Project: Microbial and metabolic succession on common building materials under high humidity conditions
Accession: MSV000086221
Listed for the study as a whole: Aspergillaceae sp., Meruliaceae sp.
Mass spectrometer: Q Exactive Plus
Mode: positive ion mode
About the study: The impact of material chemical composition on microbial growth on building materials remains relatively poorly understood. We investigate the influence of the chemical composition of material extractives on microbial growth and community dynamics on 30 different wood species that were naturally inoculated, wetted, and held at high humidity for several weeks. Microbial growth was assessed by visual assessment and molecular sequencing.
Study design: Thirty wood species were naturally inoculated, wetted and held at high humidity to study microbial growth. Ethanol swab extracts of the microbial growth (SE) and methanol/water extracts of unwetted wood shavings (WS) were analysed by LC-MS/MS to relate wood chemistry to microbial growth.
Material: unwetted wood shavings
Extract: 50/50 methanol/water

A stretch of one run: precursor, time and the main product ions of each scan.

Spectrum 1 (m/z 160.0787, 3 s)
m/z (Th) | RA
:--- | :---
56.9424 | 7
72.9370 | 14
75.0260 | 15
92.0525 | 11
97.9686 | 25
113.9635 | 100
118.0317 | 23
127.9790 | 7
133.0646 | 5
141.9585 | 12

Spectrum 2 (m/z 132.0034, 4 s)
m/z (Th) | RA
:--- | :---
72.9370 | 100
73.0647 | 9
75.0259 | 17
78.9988 | 26
79.9965 | 11
83.9967 | 6
87.0441 | 5
88.0041 | 25
89.0017 | 13
90.9476 | 7
95.0119 | 5
113.9635 | 82
114.9651 | 4
115.9639 | 61
117.9593 | 28
127.9791 | 6

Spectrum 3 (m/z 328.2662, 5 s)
m/z (Th) | RA
:--- | :---
75.0259 | 70
98.9841 | 98
172.8618 | 5
190.8727 | 27
208.8826 | 37
218.8673 | 58
236.8774 | 32
245.8653 | 4
246.8621 | 100
264.8726 | 35
286.2193 | 5

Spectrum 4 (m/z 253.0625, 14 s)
m/z (Th) | RA
:--- | :---
70.8939 | 5
70.9577 | 8
72.9372 | 6
80.0068 | 7
81.0612 | 5
95.0855 | 6
101.0599 | 9
113.9637 | 32
116.9632 | 10
120.0569 | 7
137.9640 | 9
144.9947 | 7
148.9896 | 7
168.0107 | 8
188.1754 | 6
189.0212 | 31
197.1166 | 6
212.0367 | 100
230.0474 | 25

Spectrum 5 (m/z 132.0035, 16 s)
m/z (Th) | RA
:--- | :---
72.9370 | 100
78.9989 | 8
88.0041 | 10
90.9475 | 8
113.9635 | 75
115.9639 | 18
117.9593 | 9
127.9792 | 4

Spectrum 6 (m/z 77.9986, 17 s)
m/z (Th) | RA
:--- | :---
56.9650 | 13
61.0108 | 30
63.9978 | 100

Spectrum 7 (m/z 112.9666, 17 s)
m/z (Th) | RA
:--- | :---
72.9370 | 100

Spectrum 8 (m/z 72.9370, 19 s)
m/z (Th) | RA
:--- | :---
55.0546 | 100
72.9369 | 29

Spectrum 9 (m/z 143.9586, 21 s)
m/z (Th) | RA
:--- | :---
55.0545 | 5
62.9291 | 5
70.0124 | 4
71.0491 | 5
84.9596 | 100
85.9453 | 4
97.1011 | 5
102.0129 | 5
103.9554 | 43
104.0085 | 16
107.0854 | 4
108.9614 | 4
113.9636 | 4
121.9659 | 14
122.0191 | 12
126.9715 | 5

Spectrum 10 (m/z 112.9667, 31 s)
m/z (Th) | RA
:--- | :---
72.9370 | 100
79.0541 | 4

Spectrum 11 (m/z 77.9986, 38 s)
m/z (Th) | RA
:--- | :---
56.9650 | 11
61.0108 | 40
62.0185 | 7
63.9978 | 100

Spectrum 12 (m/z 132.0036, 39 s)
m/z (Th) | RA
:--- | :---
72.9371 | 100
78.9989 | 5
88.0043 | 6
90.9477 | 8
113.9637 | 72
115.9641 | 13
117.9595 | 6
127.9794 | 4

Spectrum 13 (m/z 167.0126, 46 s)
m/z (Th) | RA
:--- | :---
59.0493 | 6
73.0647 | 18
84.9595 | 100
85.9452 | 5
105.9628 | 8
108.9613 | 7
124.9561 | 5
125.9640 | 6
125.9859 | 4
126.9718 | 11
142.9667 | 4
149.0238 | 4

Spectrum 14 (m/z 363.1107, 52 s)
m/z (Th) | RA
:--- | :---
53.0696 | 5
58.9516 | 6
79.9317 | 5
84.9595 | 14
144.1437 | 6
149.0227 | 7
169.1240 | 6
186.9224 | 11
188.9189 | 9
196.2251 | 6
198.9402 | 29
214.9175 | 100
216.9518 | 8
230.8899 | 13
232.9273 | 9
286.0137 | 8
297.7730 | 9
302.8904 | 7
321.1381 | 7

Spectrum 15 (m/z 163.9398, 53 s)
m/z (Th) | RA
:--- | :---
56.9650 | 8
72.9369 | 5
74.9527 | 4
82.0136 | 100
83.0140 | 5
84.9595 | 56
85.9629 | 8
86.9557 | 9
86.9637 | 5
90.9477 | 4
100.0241 | 20
100.9908 | 9
105.0332 | 4
118.9426 | 7
127.0238 | 5
145.0173 | 4
145.0343 | 17
145.0644 | 4
146.0360 | 5
146.9962 | 11

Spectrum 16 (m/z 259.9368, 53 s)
m/z (Th) | RA
:--- | :---
84.9596 | 23
84.9959 | 5
129.0221 | 20
147.0327 | 17
173.0483 | 100
191.0588 | 64
198.9399 | 5
199.9412 | 24
200.9371 | 42
217.9520 | 19
218.9480 | 32
219.0537 | 88

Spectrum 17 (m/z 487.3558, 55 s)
m/z (Th) | RA
:--- | :---
84.9598 | 5
186.9228 | 14
198.9396 | 6
214.9173 | 100
216.9517 | 10
230.8897 | 5
232.9280 | 24
344.8741 | 10

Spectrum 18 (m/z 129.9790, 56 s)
m/z (Th) | RA
:--- | :---
56.9650 | 32
60.9577 | 5
61.0073 | 12
68.0154 | 5
68.9819 | 9
69.9828 | 39
70.0126 | 16
70.9417 | 10
70.9796 | 85
71.9402 | 11
71.9518 | 77
75.0260 | 11
77.0202 | 17
77.9987 | 5
82.0135 | 19
83.0142 | 48
84.0112 | 100
84.0808 | 26
84.9595 | 55
86.0257 | 8
87.9935 | 11
88.0755 | 4
88.9524 | 72
88.9902 | 28
96.0332 | 4
100.9909 | 11
102.0218 | 13
111.0093 | 32
111.9682 | 10
112.0061 | 81
112.9666 | 13
113.9635 | 59

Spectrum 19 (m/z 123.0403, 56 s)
m/z (Th) | RA
:--- | :---
56.9650 | 47
61.0074 | 88
68.9822 | 10
70.0126 | 100
79.0177 | 36
82.0137 | 18
86.9927 | 5

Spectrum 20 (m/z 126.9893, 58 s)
m/z (Th) | RA
:--- | :---
56.9650 | 7
68.9821 | 37
82.0136 | 48
84.9596 | 100
86.9926 | 10
96.0332 | 4
100.0241 | 5
110.0086 | 39

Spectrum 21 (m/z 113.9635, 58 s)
m/z (Th) | RA
:--- | :---
53.0188 | 10
56.9650 | 9
60.9578 | 7
61.0075 | 4
62.0239 | 56
63.0039 | 5
69.0316 | 5
70.0126 | 5
71.0291 | 70
72.0090 | 6
72.9371 | 7
78.0368 | 14
82.0137 | 100
83.0142 | 7
84.9596 | 6
100.0242 | 8

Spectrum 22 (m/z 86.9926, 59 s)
m/z (Th) | RA
:--- | :---
56.9650 | 100
61.0074 | 12
70.0125 | 14
70.9804 | 5
79.0177 | 5

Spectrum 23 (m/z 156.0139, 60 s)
m/z (Th) | RA
:--- | :---
56.9650 | 100
70.9804 | 6
72.9371 | 6
82.0136 | 5
84.9596 | 7
97.9912 | 23
103.0409 | 5
110.0086 | 10
113.9636 | 13

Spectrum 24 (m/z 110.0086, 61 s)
m/z (Th) | RA
:--- | :---
56.9650 | 88
61.0074 | 90
70.0125 | 100
77.0201 | 4
79.0177 | 38

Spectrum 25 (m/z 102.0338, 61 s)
m/z (Th) | RA
:--- | :---
56.9650 | 100
60.9578 | 5
61.0074 | 36
70.0125 | 41
70.9804 | 4
79.0178 | 14
84.9596 | 33

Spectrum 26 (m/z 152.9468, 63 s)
m/z (Th) | RA
:--- | :---
68.9821 | 5
69.9828 | 12
70.9797 | 27
71.9518 | 18
73.0648 | 7
82.0137 | 8
83.0141 | 18
84.0113 | 46
87.9933 | 5
88.9523 | 6
88.9902 | 10
89.0595 | 4
92.9494 | 4
102.0217 | 7
110.0084 | 7
111.0094 | 40
111.9683 | 4
112.0061 | 100
112.9666 | 4
115.9881 | 6
116.9851 | 14
129.0199 | 10
130.0165 | 20

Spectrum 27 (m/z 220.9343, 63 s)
m/z (Th) | RA
:--- | :---
84.9596 | 16
90.9765 | 100
161.0122 | 8
201.9746 | 8
202.9701 | 12
203.0587 | 8
203.0764 | 10

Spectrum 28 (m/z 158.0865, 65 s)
m/z (Th) | RA
:--- | :---
56.9650 | 98
84.9594 | 9
90.9765 | 100
95.9731 | 9
96.9606 | 7
96.9716 | 13
97.9912 | 16
98.9752 | 13
99.9348 | 7
111.9683 | 23
112.9663 | 7
158.0860 | 52

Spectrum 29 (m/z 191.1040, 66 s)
m/z (Th) | RA
:--- | :---
59.0493 | 11
68.9820 | 4
82.0136 | 10
84.9595 | 61
105.9627 | 10
110.0085 | 100
125.9860 | 10
128.0190 | 23
132.9025 | 4
149.9523 | 5
191.1042 | 4

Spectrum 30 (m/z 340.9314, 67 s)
m/z (Th) | RA
:--- | :---
90.9765 | 100
186.9226 | 5
204.9566 | 30
214.9170 | 30
301.1404 | 5

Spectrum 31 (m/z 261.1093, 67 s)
m/z (Th) | RA
:--- | :---
79.9777 | 4
84.9595 | 23
90.9764 | 100
101.0478 | 4
129.0222 | 6
147.0327 | 9
173.0485 | 46
174.0510 | 5
191.0591 | 33
196.9675 | 6
200.9365 | 37
202.9333 | 6
218.9479 | 26
219.0535 | 33
219.8964 | 8
220.0590 | 5
220.9340 | 6
241.7875 | 5
261.1096 | 30

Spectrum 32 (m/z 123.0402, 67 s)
m/z (Th) | RA
:--- | :---
56.9650 | 42
61.0074 | 89
68.9821 | 20
70.0125 | 100
77.0203 | 8
79.0177 | 33
82.0137 | 13
86.0256 | 5
86.9926 | 20

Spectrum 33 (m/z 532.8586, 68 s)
m/z (Th) | RA
:--- | :---
90.9765 | 100
158.9642 | 24
195.0806 | 6
214.9174 | 24
220.9341 | 52
221.0846 | 8
226.9516 | 30
282.9052 | 43
288.9192 | 6
344.1320 | 6
400.2791 | 6

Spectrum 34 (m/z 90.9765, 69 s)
m/z (Th) | RA
:--- | :---
56.9650 | 100
61.0075 | 8
62.0240 | 9
70.0125 | 9
70.9802 | 5
71.0290 | 14
82.0137 | 19

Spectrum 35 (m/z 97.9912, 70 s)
m/z (Th) | RA
:--- | :---
56.9651 | 100
70.9803 | 5
72.9371 | 29
77.9987 | 13
81.0697 | 6
87.0040 | 11
90.9477 | 9

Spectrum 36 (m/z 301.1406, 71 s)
m/z (Th) | RA
:--- | :---
186.9229 | 7
214.9170 | 38
218.9099 | 20
230.0589 | 4
232.9279 | 7
245.0788 | 18
301.1388 | 100

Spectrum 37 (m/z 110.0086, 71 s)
m/z (Th) | RA
:--- | :---
56.9650 | 73
61.0075 | 88
70.0126 | 100
70.9804 | 5
72.9371 | 14
77.0202 | 6
77.9987 | 13
78.9989 | 4
79.0178 | 31
87.0040 | 6
88.0043 | 7

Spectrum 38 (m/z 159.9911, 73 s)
m/z (Th) | RA
:--- | :---
56.9425 | 8
72.9371 | 14
75.0261 | 6
92.0525 | 4
97.9687 | 27
98.9754 | 7
101.0072 | 4
110.0124 | 7
113.9637 | 100
118.0318 | 8
119.0177 | 9
127.9792 | 6
141.9586 | 12

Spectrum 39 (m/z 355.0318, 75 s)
m/z (Th) | RA
:--- | :---
73.0467 | 4
161.0956 | 24
174.9686 | 100
176.1197 | 6
177.0906 | 13
186.9687 | 22
249.1848 | 25

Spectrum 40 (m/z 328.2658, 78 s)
m/z (Th) | RA
:--- | :---
69.0334 | 8
75.0260 | 72
85.0283 | 27
86.0316 | 6
87.0324 | 7
93.0361 | 5
97.0281 | 6
98.9839 | 100
127.0385 | 6
233.0351 | 4
259.2130 | 5
